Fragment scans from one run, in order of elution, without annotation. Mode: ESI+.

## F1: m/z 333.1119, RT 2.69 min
intense: 179.963 220.062 301.077 303.098 315.096
moderate: 135.046 197.974 257.978 275.078 331.249

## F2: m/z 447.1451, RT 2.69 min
intense: 152.950 189.042 429.132 445.125
moderate: 130.036 218.100 280.167 285.087 318.074 323.380

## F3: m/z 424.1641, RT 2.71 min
intense: 150.054 294.097 407.147
moderate: 114.053 230.079 276.087 295.103 312.107 343.138 408.151

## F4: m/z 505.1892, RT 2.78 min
intense: 114.061 177.037 206.078 216.060 218.046 299.063 345.102 399.266 458.122 488.318

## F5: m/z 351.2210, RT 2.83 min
intense: 165.069 217.111 240.084 257.129 303.130 349.135 349.198
moderate: 257.067 285.123 349.156

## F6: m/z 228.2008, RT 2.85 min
intense: 182.191
moderate: 97.101 143.029 161.052 162.030 183.191 185.056 188.029 190.039 226.097

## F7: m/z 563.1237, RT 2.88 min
intense: 434.124
moderate: 193.081 257.089 376.083 390.158 435.122 436.117 450.141 560.303 561.322

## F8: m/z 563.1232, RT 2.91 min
intense: 434.125
moderate: 105.069 114.057 188.111 223.122 269.088 376.082 435.126 560.290 561.315

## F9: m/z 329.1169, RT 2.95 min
intense: 95.046 105.072 202.128 223.000 244.099 275.203 275.329 300.103 313.179 327.210

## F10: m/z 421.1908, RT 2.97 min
intense: 261.073 317.138 389.159 390.159 399.137 418.237 419.245
moderate: 292.115 403.274 418.143

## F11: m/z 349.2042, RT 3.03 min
intense: 195.138 347.179 347.207
moderate: 122.100 165.090 177.094 181.123 220.098 234.151 315.161

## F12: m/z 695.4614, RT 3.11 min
intense: 695.454
moderate: 349.195 350.204 351.214 352.218 353.231 363.226 368.181 692.286 693.397

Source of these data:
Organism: Cyanobacteria
Acquired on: maXis
Preparation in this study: Cyanobacterial extracts fractionated in 96-well plates, analyzed by LC-ESI-qToF MS/MS on a maXis instrument.
Method: LC-ESI-qToF MS/MS, maXis
Study: Cyanobacteria
MassIVE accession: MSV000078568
